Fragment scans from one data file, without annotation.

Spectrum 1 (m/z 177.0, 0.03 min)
72.9 56
90.9 75
131.0 59
133.0 77
149.0 100
151.0 64
177.0 75

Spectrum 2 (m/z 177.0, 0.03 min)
72.9 54
90.9 75
131.0 65
133.0 77
149.0 100
151.0 61
177.0 77

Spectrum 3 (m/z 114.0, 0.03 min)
72.9 100
73.0 5
90.9 45
91.1 13
109.0 9
114.0 13

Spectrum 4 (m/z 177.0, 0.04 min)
72.9 51
90.9 75
131.0 64
133.0 79
149.0 100
151.0 66
177.0 74

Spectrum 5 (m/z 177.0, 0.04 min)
72.9 49
90.9 68
131.0 61
133.0 70
149.0 100
151.0 61
177.0 76

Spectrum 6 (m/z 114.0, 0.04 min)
72.9 100
73.0 6
90.9 46
91.1 16
109.0 9
114.0 13

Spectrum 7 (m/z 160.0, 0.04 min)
56.9 12
72.9 73
88.9 6
89.9 4
90.9 37
99.9 5
106.9 6
108.0 5
109.0 6
114.0 100
126.0 5
131.0 9
132.0 42
142.0 16
149.0 13
160.0 16

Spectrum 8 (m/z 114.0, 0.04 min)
72.9 100
73.0 5
90.9 45
91.1 13
109.0 8
114.0 12

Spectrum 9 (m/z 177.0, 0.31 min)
72.9 57
90.9 76
131.0 68
133.0 82
149.0 100
151.0 62
177.0 90

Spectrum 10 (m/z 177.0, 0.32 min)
72.9 56
90.9 77
131.0 65
133.0 83
149.0 100
151.0 65
177.0 70

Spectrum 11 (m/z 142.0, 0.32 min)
55.9 5
56.9 40
72.9 100
88.9 7
89.9 4
90.9 54
99.9 5
106.9 6
108.0 4
109.0 10
114.0 99
126.0 5
131.0 8
132.0 41
137.0 4

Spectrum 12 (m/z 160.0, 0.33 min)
56.9 10
72.9 69
90.9 39
106.9 7
109.0 8
114.0 100
131.0 8
132.0 48
142.0 18
149.0 14
160.0 19

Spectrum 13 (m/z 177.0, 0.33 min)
72.9 54
90.9 79
131.0 64
133.0 76
149.0 100
151.0 62
177.0 60

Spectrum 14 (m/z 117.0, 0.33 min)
112.0 6
114.0 100
117.0 25

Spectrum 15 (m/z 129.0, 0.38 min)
85.0 100
88.1 5
89.9 5
90.5 9
90.9 13
98.0 8
99.0 6
102.1 15
103.0 14
105.0 6
106.0 6
112.0 4
113.0 7
114.0 70
114.1 4
115.0 5
115.0 6
116.1 8
116.1 9
117.0 18
117.0 6
118.1 15
119.0 7
122.0 7
126.0 51
127.0 6
129.0 47
129.0 6

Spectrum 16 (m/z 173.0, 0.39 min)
55.9 37
72.9 18
89.0 21
90.9 22
90.9 18
105.9 45
123.9 51
129.0 100
131.9 29
147.0 93
149.9 80

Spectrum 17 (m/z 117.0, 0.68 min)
91.0 14
97.0 8
113.0 100
116.9 7
117.0 92

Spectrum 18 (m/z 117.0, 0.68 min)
73.0 100
99.0 9
116.9 23
117.0 20

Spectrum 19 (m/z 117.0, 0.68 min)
73.0 100
116.9 63
117.0 22

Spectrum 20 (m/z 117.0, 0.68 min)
73.0 63
116.9 100

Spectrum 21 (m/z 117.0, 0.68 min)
73.0 100
99.0 10
116.9 26
117.0 21

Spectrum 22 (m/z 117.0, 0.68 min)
73.0 72
116.9 100
117.0 15

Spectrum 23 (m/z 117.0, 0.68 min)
73.0 87
116.9 100

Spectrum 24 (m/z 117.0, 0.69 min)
73.0 100
99.0 9
116.9 25
117.0 21

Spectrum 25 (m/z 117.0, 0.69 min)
73.0 84
116.9 100

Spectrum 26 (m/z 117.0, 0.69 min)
73.0 66
116.9 100

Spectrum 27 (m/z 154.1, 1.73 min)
136.0 100
137.0 7
154.1 47

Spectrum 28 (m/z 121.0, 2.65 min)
121.0 100

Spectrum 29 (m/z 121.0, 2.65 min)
121.0 100

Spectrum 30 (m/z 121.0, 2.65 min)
121.0 100

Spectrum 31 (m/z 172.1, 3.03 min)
172.1 100

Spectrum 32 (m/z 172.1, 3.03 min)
130.1 100
172.1 26

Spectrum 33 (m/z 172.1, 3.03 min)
130.1 100
172.1 24

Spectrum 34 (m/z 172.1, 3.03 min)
130.1 100
172.1 26

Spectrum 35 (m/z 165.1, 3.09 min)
73.0 17
119.0 19
136.9 10
147.0 100
165.1 42

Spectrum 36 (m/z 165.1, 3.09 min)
136.9 70
147.0 100
165.1 42

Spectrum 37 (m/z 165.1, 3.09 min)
165.1 100

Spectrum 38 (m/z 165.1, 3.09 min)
73.0 16
119.1 21
136.9 14
147.0 100
165.1 46

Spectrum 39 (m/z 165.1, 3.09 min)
136.9 52
147.0 100
165.1 45

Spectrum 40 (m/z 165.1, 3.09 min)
73.0 16
119.1 20
136.9 15
147.0 100
165.1 42

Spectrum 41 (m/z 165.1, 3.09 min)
136.9 62
147.0 100
165.1 44

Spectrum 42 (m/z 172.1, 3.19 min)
172.1 100

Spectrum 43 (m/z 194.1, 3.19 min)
172.1 23
173.1 2
194.1 100

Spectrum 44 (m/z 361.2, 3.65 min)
81.0 6
83.1 58
101.1 5
127.0 5
145.1 15
233.1 28
361.2 100

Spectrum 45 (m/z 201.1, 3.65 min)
81.5 18
85.0 7
89.5 4
90.5 62
91.0 4
94.0 5
98.0 10
98.5 21
99.5 13
102.0 100
102.5 9
110.0 40
111.0 11
111.0 18
114.0 15
122.5 5
126.0 29
139.0 6
145.0 14
147.0 9
155.0 20
167.0 34
172.0 5
173.1 5
183.0 8
184.0 7
201.1 12

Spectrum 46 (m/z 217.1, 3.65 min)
83.0 14
89.1 14
111.0 57
129.1 16
155.1 96
173.1 81
217.1 100

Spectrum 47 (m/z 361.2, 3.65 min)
361.2 100

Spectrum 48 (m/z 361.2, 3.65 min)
81.0 6
83.0 59
101.1 4
127.0 6
145.1 16
233.1 27
361.2 100

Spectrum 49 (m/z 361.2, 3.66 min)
81.0 6
83.1 57
127.0 6
145.1 15
233.1 25
361.2 100

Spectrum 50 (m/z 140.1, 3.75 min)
81.5 18
85.0 5
90.5 58
91.0 4
94.0 4
98.0 13
98.5 19
99.5 11
102.0 100
102.5 9
104.1 4
110.0 37
111.0 9
111.0 14
114.0 12
122.5 6
126.0 28
140.1 7

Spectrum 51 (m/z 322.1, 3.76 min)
81.5 18
85.0 7
90.5 63
91.0 4
94.0 5
98.0 10
98.5 21
99.5 13
102.0 100
102.5 9
110.0 41
111.0 11
111.0 17
112.0 4
114.0 15
122.5 6
126.0 29
139.0 7
145.0 14
147.0 9
155.0 21
167.0 34
172.0 5
183.0 8
184.0 8
